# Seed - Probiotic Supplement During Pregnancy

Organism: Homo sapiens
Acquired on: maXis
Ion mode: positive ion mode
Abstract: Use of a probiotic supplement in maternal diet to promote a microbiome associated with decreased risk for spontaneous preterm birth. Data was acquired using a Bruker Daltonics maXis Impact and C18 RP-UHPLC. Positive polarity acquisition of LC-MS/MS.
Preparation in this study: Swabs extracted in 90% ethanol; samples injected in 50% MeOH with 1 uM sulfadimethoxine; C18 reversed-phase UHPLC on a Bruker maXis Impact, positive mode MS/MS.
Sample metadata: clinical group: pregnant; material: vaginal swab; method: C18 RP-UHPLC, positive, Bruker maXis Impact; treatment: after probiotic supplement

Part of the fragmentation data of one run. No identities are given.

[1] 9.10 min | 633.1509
[224.0653, 24] [633.1516, 999]

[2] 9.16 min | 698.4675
[184.0753, 999] [698.4663, 365]

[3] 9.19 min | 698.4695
[125.0015, 22] [184.0753, 999] [698.4706, 195]

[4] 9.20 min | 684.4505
[216.9208, 46] [311.2028, 46] [661.4526, 65] [661.9521, 86] [680.4467, 47] [681.4423, 85] [681.5548, 44] [684.4542, 999]

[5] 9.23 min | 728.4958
[86.1013, 12] [146.9834, 34] [184.0765, 33] [184.8940, 11] [542.4932, 77] [543.4994, 60] [666.4851, 72] [667.4907, 33] [685.4265, 10] [724.9630, 9] [725.4723, 13] [725.5663, 40] [725.8257, 16] [726.4904, 12] [726.5621, 29] [728.4969, 999]

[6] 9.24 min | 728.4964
[80.9485, 6] [146.9844, 14] [184.0766, 15] [542.4906, 55] [543.4985, 20] [589.5503, 6] [666.4835, 41] [667.4842, 18] [686.4491, 6] [722.6022, 6] [724.9689, 6] [725.5549, 29] [725.8221, 5] [726.1567, 6] [726.5530, 11] [728.4967, 999]

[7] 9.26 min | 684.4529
[661.4430, 55] [681.4403, 111] [684.4516, 999]

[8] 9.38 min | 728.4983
[86.1005, 68] [146.9844, 79] [184.0741, 143] [542.4941, 315] [543.4904, 120] [544.5016, 54] [585.5190, 75] [666.4779, 283] [667.4893, 141] [725.4991, 66] [725.5569, 249] [725.8366, 56] [726.1655, 76] [726.4832, 77] [726.5555, 115] [728.4963, 999]

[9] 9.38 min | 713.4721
[184.0744, 71] [184.8953, 39] [445.2831, 39] [575.4974, 76] [576.5048, 54] [690.4704, 55] [690.9862, 40] [713.4749, 999]

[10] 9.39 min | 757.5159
[184.0748, 762] [185.0806, 53] [284.8200, 43] [361.2812, 54] [757.5185, 999]

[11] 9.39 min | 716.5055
[184.0748, 156] [563.3663, 32] [575.5099, 40] [576.4951, 51] [690.4620, 32] [690.9706, 49] [691.4828, 34] [713.4717, 999] [713.9721, 737] [714.2523, 32] [714.4738, 390] [714.9816, 99]

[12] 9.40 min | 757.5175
[184.0756, 227] [284.8177, 14] [757.5167, 999]

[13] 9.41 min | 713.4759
[216.9285, 29] [575.5131, 38] [690.4635, 57] [690.9720, 51] [710.1677, 42] [713.4730, 999]

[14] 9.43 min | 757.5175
[184.0753, 94] [757.5176, 999]

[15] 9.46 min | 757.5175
[184.0756, 63] [757.5176, 999]

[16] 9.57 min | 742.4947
[115.0794, 69] [184.0754, 209] [185.0765, 41] [311.1883, 31] [445.2825, 28] [447.2896, 37] [505.3383, 32] [601.5234, 68] [602.5217, 26] [605.5605, 26] [719.4849, 41] [719.9772, 38] [720.4969, 30] [742.4940, 999]

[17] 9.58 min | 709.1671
[707.1674, 999] [709.1672, 559]

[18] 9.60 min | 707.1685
[86.0990, 15] [125.0025, 22] [184.0753, 558] [185.0793, 61] [190.9029, 12] [223.0680, 18] [311.2605, 26] [356.0665, 13] [357.0681, 16] [361.0338, 12] [563.4990, 15] [563.5401, 14] [707.1682, 999]

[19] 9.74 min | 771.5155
[87.0471, 63] [99.0822, 132] [115.0779, 251] [117.0935, 124] [157.1294, 66] [175.1320, 74] [184.0767, 156] [197.1224, 67] [311.1856, 70] [371.2453, 60] [387.2423, 67] [389.2552, 130] [445.2770, 77] [447.2961, 199] [505.3401, 160] [506.3425, 58] [563.3783, 246] [621.4224, 164] [677.4370, 65] [679.4637, 129] [737.4917, 79] [771.5121, 999]

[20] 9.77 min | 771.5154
[115.0792, 37] [117.0931, 31] [184.0748, 119] [313.2023, 46] [389.2560, 44] [447.2879, 29] [505.3427, 29] [719.4816, 28] [748.5153, 58] [771.5120, 999]

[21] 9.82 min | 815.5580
[184.0754, 18] [337.1106, 8] [815.5591, 999]

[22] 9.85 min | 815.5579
[184.0719, 14] [815.5600, 999]

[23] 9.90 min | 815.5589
[184.0726, 7] [447.2983, 5] [815.5589, 999]

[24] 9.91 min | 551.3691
[80.9501, 94] [298.3477, 77] [548.6172, 79] [551.3704, 999]

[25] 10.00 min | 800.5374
[184.0768, 64] [389.2485, 59] [505.3376, 57] [563.3772, 57] [777.5175, 55] [795.5464, 76] [800.5334, 999]

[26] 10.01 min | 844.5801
[284.8132, 20] [337.1030, 17] [841.5744, 31] [842.2597, 16] [844.5802, 999]

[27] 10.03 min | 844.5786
[90.9796, 8] [337.1042, 18] [841.9040, 11] [842.5707, 6] [844.5798, 999]

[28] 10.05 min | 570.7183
[174.0738, 61] [342.7724, 52] [570.7158, 999]

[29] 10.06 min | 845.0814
[841.5725, 9] [841.9192, 7] [842.2392, 7] [843.5735, 79] [845.0811, 999]

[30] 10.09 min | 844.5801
[842.2534, 6] [844.5799, 999]

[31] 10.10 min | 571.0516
[174.0754, 30] [232.1163, 46] [283.2586, 33] [365.1513, 34] [389.2602, 43] [565.5347, 29] [569.4644, 40] [571.0530, 999]

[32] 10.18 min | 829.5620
[115.0770, 81] [117.0929, 313] [157.1223, 133] [175.1343, 206] [186.1288, 94] [233.1778, 134] [264.2719, 194] [313.1989, 74] [387.2426, 70] [389.2549, 200] [447.2954, 260] [505.3431, 170] [563.3734, 297] [621.4146, 147] [630.6299, 94] [648.6345, 87] [677.4482, 75] [679.4601, 152] [735.4872, 97] [737.4984, 140] [795.5376, 114] [829.5547, 999]

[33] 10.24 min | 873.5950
[132.9913, 18] [190.9061, 29] [191.9074, 17] [873.5995, 999]

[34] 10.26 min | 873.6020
[117.9601, 13] [389.2530, 12] [873.6016, 999]

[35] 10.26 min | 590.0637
[264.2705, 43] [590.0641, 999]

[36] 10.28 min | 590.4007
[117.9589, 40] [177.1289, 36] [232.1177, 30] [563.3704, 23] [590.3978, 999]

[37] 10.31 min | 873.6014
[389.2549, 6] [505.3306, 6] [621.4207, 5] [873.6003, 999]

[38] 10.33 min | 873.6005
[190.9061, 6] [389.2480, 5] [563.3793, 8] [873.5997, 999]

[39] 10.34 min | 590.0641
[119.9568, 20] [174.0727, 14] [203.0921, 27] [204.0900, 12] [247.0476, 12] [249.0634, 23] [355.0867, 12] [507.3307, 12] [586.7453, 15] [588.5501, 13] [590.0649, 999]

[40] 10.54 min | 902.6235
[115.9675, 8] [447.3042, 7] [679.4557, 7] [737.5126, 7] [795.5320, 8] [902.6218, 999]

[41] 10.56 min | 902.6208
[186.1272, 6] [389.2552, 9] [621.4232, 8] [679.4567, 12] [795.5402, 9] [899.6036, 7] [902.6215, 999]

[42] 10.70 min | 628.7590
[117.9618, 59] [223.0676, 68] [285.0166, 63] [299.0697, 58] [355.0763, 121] [357.0680, 81] [628.7582, 999]

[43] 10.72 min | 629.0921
[174.0710, 22] [203.0939, 27] [281.0541, 25] [285.0110, 30] [299.0630, 21] [355.0666, 30] [629.0920, 999]

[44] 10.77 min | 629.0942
[117.9612, 8] [223.0640, 14] [224.0636, 8] [225.0457, 9] [249.0671, 9] [355.0660, 9] [356.0660, 10] [423.2080, 8] [539.2704, 8] [554.3737, 12] [621.4076, 12] [629.0944, 999]

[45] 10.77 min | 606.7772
[99.0829, 351] [101.0973, 232] [115.0791, 331] [115.9662, 302] [117.0933, 999] [117.9619, 415] [175.1351, 296] [233.1832, 386] [355.0627, 357]

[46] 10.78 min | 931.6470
[117.9625, 29] [931.6404, 999]

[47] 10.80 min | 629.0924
[101.0983, 7] [115.9662, 9] [157.0848, 7] [174.0708, 19] [175.1351, 9] [223.0675, 7] [232.1190, 6] [233.1141, 13] [249.0673, 15] [250.8638, 9] [281.0527, 13] [355.0692, 19] [359.0284, 10] [367.1448, 8] [505.3297, 14] [563.3745, 9] [621.4172, 10] [622.4221, 7] [624.1793, 7] [629.0938, 999]

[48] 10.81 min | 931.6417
[115.9681, 21] [190.9069, 26] [931.6423, 999]

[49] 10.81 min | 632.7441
[73.0509, 24] [132.9811, 24] [191.0233, 42] [203.0955, 22] [247.0475, 22] [423.1973, 25] [447.2958, 47] [621.4170, 40] [628.7596, 39] [629.0908, 519] [629.2237, 26] [629.4274, 999] [629.7609, 732] [630.0984, 172] [630.4346, 65]

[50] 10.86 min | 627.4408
[115.0763, 26] [155.0800, 29] [175.0684, 24] [203.0906, 26] [223.0655, 30] [232.1137, 36] [249.0627, 52] [355.0702, 22] [356.0821, 32] [415.9747, 28] [447.2906, 42] [477.9988, 35] [479.9957, 27] [541.0109, 23] [542.0148, 83] [543.0165, 22] [560.0229, 32] [563.3770, 28] [622.0272, 28] [623.0311, 31] [624.0349, 999] [625.0362, 175]

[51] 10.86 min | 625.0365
[393.9714, 28] [455.9884, 23] [475.9948, 26] [477.9904, 46] [540.0064, 110] [558.0174, 39] [622.0288, 999] [623.0320, 189]

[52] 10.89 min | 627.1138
[117.0938, 22] [117.9628, 31] [232.1187, 23] [285.0095, 22] [355.0725, 40] [389.2530, 28] [417.9795, 23] [457.9895, 28] [505.3415, 25] [541.0165, 38] [542.0112, 92] [543.0109, 22] [560.0239, 28] [623.0394, 55] [624.0335, 999] [625.0355, 185]

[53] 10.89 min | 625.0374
[393.9715, 28] [455.9889, 21] [475.9954, 27] [477.9903, 48] [540.0071, 121] [558.0173, 40] [622.0289, 999] [623.0318, 182]

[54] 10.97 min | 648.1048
[117.9603, 32] [232.1137, 37] [337.1082, 64] [338.1118, 41] [445.2906, 32] [497.3400, 23] [536.2290, 22] [564.3727, 22] [648.1054, 999]

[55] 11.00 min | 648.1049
[117.9621, 21] [247.0527, 13] [337.1060, 38] [409.2783, 14] [447.2933, 15] [467.2994, 12] [505.3416, 13] [604.3953, 12] [648.1063, 999]

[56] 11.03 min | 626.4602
[394.9786, 25] [476.9954, 22] [477.9924, 31] [478.9942, 32] [540.0068, 25] [541.0095, 117] [542.0123, 24] [559.0247, 33] [622.0271, 27] [623.0312, 999] [624.0354, 276]

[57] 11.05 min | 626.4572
[394.9767, 23] [476.9978, 26] [477.9902, 28] [478.9953, 42] [540.0042, 26] [541.0100, 104] [542.0092, 27] [559.0200, 43] [622.0253, 33] [623.0324, 999] [624.0338, 251]

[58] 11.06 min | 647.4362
[99.0830, 96] [115.9668, 102] [117.0918, 85] [117.9623, 151] [337.1088, 241] [380.7542, 131] [389.2460, 145] [409.7638, 92] [438.7881, 105] [447.2956, 183] [467.8136, 96] [621.4220, 139] [647.4304, 999]

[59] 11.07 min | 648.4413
[249.0633, 9] [337.1067, 6] [380.2526, 5] [389.2509, 5] [447.2939, 6] [563.3749, 8] [648.4415, 999]

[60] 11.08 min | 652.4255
[191.0185, 23] [209.0330, 22] [249.0628, 21] [305.0874, 30] [307.1074, 24] [337.1049, 79] [338.1081, 23] [621.4259, 43] [648.1011, 30] [648.4409, 105] [648.7766, 664] [649.1072, 999] [649.4409, 402] [649.7767, 122] [650.1155, 58] [650.4465, 24]

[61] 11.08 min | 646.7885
[115.9648, 731] [174.0748, 592] [175.0714, 500] [175.1359, 711] [176.1404, 438] [203.0955, 397] [204.0930, 458] [232.1166, 453] [337.1092, 705] [371.2365, 391] [389.2487, 577] [409.2625, 566] [438.2945, 448] [447.2893, 448] [467.3083, 391] [505.3380, 999] [621.4261, 649]

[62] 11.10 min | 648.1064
[203.0928, 8] [447.2946, 6] [621.4178, 6] [648.1058, 999]

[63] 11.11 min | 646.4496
[115.9666, 559] [155.0830, 469] [175.1358, 429] [186.1243, 435] [203.0966, 598] [331.2139, 502] [380.2456, 531] [389.2520, 502] [409.2641, 491] [438.2924, 790] [447.2913, 581] [496.8297, 977] [505.3325, 762] [563.3808, 999] [564.3760, 542] [585.4507, 570] [621.4211, 615] [643.1702, 497] [644.5762, 440]
